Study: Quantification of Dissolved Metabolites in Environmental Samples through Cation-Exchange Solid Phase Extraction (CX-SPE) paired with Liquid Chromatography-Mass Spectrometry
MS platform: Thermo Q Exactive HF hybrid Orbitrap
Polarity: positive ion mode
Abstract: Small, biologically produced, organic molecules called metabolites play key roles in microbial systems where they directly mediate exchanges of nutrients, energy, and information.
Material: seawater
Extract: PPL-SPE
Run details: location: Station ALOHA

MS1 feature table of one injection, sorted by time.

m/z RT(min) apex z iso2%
113.060 11.12 1.9e4 - -
211.058 11.12 1.8e4 - -
369.101 11.12 1.7e4 - -
140.057 11.15 3.3e4 - -
159.031 11.15 1.7e4 - -
225.087 11.17 4.1e4 - -
105.045 11.18 8.4e4 - -
133.063 11.18 2.4e4 - -
335.978 11.18 1.8e4 - -
184.170 11.18 1.7e4 - -
130.098 11.20 2.5e4 - -
126.078 11.22 2.8e4 - -
230.150 11.22 1.7e4 - -
431.014 11.23 7.9e4 - -
132.077 11.23 2.5e4 - -
229.199 11.23 1.7e4 - -
92.071 11.25 2.8e4 - -
291.069 11.25 2.7e4 - -
209.013 11.25 2.5e4 - -
250.178 11.25 2.1e4 - -
169.109 11.26 1.7e4 - -
245.079 11.28 5.5e4 - -
203.053 11.30 4.0e4 - -
294.952 11.33 6.9e4 - -
151.062 11.33 1.9e4 - -
105.045 11.35 8.2e4 - -
226.122 11.38 6.9e4 - -
397.974 11.38 1.8e4 - -
112.062 11.39 8.8e4 - -
96.056 11.39 7.0e4 - -
201.037 11.39 2.5e4 - -
120.081 11.39 1.9e4 - -
122.060 11.39 1.8e4 - -
120.056 11.41 4.2e4 - -
70.041 11.41 3.0e4 - -
97.051 11.41 2.4e4 - -
256.059 11.43 4.9e4 - -
106.050 11.44 3.1e4 - -
134.071 11.44 1.8e4 - -
165.991 11.44 1.7e4 - -
105.045 11.46 7.9e4 - -
193.002 11.46 4.9e4 - -
296.052 11.46 3.4e4 - -
196.082 11.46 2.1e4 - -
180.160 11.46 2.0e4 - -
154.086 11.46 1.9e4 - -
179.065 11.51 3.3e4 - -
456.027 11.52 6.5e4 - -
453.015 11.52 3.3e4 - -
144.081 11.52 1.7e4 - -
431.033 11.54 3.5e4 - -
352.059 11.54 3.5e4 - -
397.020 11.56 8.7e4 - -
141.047 11.56 5.2e4 - -
382.130 11.56 4.7e4 - -
474.997 11.56 2.7e4 - -
419.001 11.56 2.6e4 - -
115.964 11.56 2.2e4 - -
192.123 11.56 1.8e4 - -
564.143 11.56 1.7e4 - -
105.045 11.57 9.3e4 - -
376.041 11.57 2.3e4 - -
148.060 11.60 3.3e4 - -
146.092 11.62 5.9e4 - -
309.108 11.62 3.7e4 - -
449.338 11.64 2.4e4 - -
198.149 11.67 2.1e4 - -
161.129 11.72 4.7e4 - -
105.045 11.75 7.6e4 - -
133.064 11.75 2.7e4 - -
382.877 11.77 2.3e4 - -
275.278 11.80 1.9e4 - -
276.895 11.82 1.9e4 - -
105.045 11.83 7.8e4 - -
377.146 11.83 7.2e4 - -
372.190 11.83 2.4e4 - -
312.276 11.83 2.3e4 - -
381.110 11.83 1.7e4 - -
106.053 11.87 4.0e4 - -
360.150 11.87 3.6e4 - -
213.094 11.87 3.1e4 - -
356.881 11.87 2.5e4 - -
93.034 11.87 1.9e4 - -
192.138 11.88 5.5e4 - -
103.956 11.90 2.2e4 - -
126.128 11.92 1.9e4 - -
365.106 11.93 8.1e4 - -
179.035 11.95 1.8e5 - -
278.903 11.95 9.4e4 - -
331.100 11.95 2.3e4 - -
140.959 11.96 6.0e4 - -
286.249 11.98 3.1e4 - -
378.863 11.98 2.0e4 - -
105.045 12.00 7.2e4 - -
106.053 12.00 5.0e4 - -
226.071 12.00 2.3e4 - -
198.085 12.00 1.7e4 - -
336.862 12.03 2.4e4 - -
106.053 12.05 4.3e4 - -
176.103 12.05 3.7e4 - -
400.888 12.06 4.4e4 - -
322.867 12.08 2.1e4 - -
338.870 12.08 1.9e4 - -
300.885 12.11 5.4e4 - -
240.918 12.11 2.8e4 - -
198.040 12.11 1.9e4 - -
121.029 12.13 2.1e4 - -
214.984 12.15 2.5e4 - -
105.045 12.16 8.2e4 - -
202.934 12.18 1.8e4 - -
218.936 12.21 6.6e4 - -
106.053 12.29 4.4e4 - -
105.045 12.34 7.9e4 - -
291.192 12.36 1.9e4 - -
112.062 12.38 5.4e4 - -
346.010 12.39 3.3e4 - -
133.064 12.39 2.4e4 - -
97.051 12.39 1.8e4 - -
85.051 12.39 1.8e4 - -
219.048 12.44 1.7e4 - -
208.934 12.47 2.5e4 - -
369.101 12.51 1.7e4 - -
242.223 12.53 2.1e4 - -
181.034 12.57 8.0e4 - -
131.163 12.57 2.4e4 - -
105.045 12.62 6.9e4 - -
399.128 12.64 1.5e5 - -
483.110 12.64 6.4e4 - -
457.087 12.64 2.7e4 - -
374.195 12.64 2.6e4 - -
376.142 12.65 1.8e5 - -
371.187 12.65 1.4e5 - -
435.104 12.65 5.7e4 - -
461.128 12.65 4.5e4 - -
89.042 12.65 2.7e4 - -
398.125 12.65 2.3e4 - -
393.119 12.67 7.2e4 - -
337.153 12.67 5.6e4 - -
379.150 12.67 3.0e4 - -
437.101 12.67 2.2e4 - -
588.233 12.69 9.0e4 - -
521.180 12.71 3.1e4 - -
543.162 12.71 2.3e4 - -
378.111 12.72 3.8e4 - -
333.038 12.72 2.7e4 - -
522.203 12.72 1.8e4 - -
167.023 12.74 1.5e5 - -
355.021 12.74 2.5e4 - -
204.979 12.74 2.0e4 - -
587.249 12.75 3.2e4 - -
311.057 12.75 2.6e4 - -
246.964 12.75 2.5e4 - -
294.969 12.77 4.5e4 - -
175.026 12.77 1.7e4 - -
127.025 12.79 1.0e5 - -
228.997 12.79 9.2e4 - -
156.991 12.79 4.0e4 - -
400.093 12.79 2.3e4 - -
195.013 12.79 2.3e4 - -
334.962 12.79 1.7e4 - -
216.995 12.80 1.2e5 - -
105.045 12.80 8.0e4 - -
238.976 12.80 6.8e4 - -
172.024 12.80 2.6e4 - -
278.969 12.82 1.9e4 - -
102.034 12.83 1.7e4 - -
356.881 12.88 1.7e4 - -
587.750 12.90 1.9e4 - -
300.885 12.92 4.5e4 - -
158.986 12.98 1.8e4 - -
212.056 13.00 8.3e4 - -
270.109 13.00 3.5e4 - -
230.916 13.00 3.2e4 - -
213.094 13.03 2.1e4 - -
402.016 13.05 1.8e4 - -
362.023 13.08 3.1e4 - -
105.045 13.10 6.6e4 - -
274.057 13.13 1.8e4 - -
275.091 13.16 1.7e4 - -
115.123 13.20 3.3e4 - -
186.912 13.23 2.0e4 - -
105.045 13.33 7.1e4 - -
126.078 13.33 2.9e4 - -
129.957 13.33 2.6e4 - -
157.134 13.33 1.8e4 - -
213.094 13.36 2.2e4 - -
73.077 13.39 1.8e5 - -
91.051 13.39 5.4e4 - -
105.045 13.44 7.3e4 - -
168.946 13.46 1.4e5 - -
296.053 13.46 3.9e4 - -
178.993 13.46 2.1e4 - -
202.934 13.46 2.0e4 - -
217.089 13.53 1.8e4 - -
274.910 13.54 8.5e4 - -
234.918 13.64 1.8e5 - -
105.045 13.64 6.4e4 - -
340.882 13.66 3.6e4 - -
144.928 13.67 1.8e5 - -
517.210 13.69 1.8e4 - -
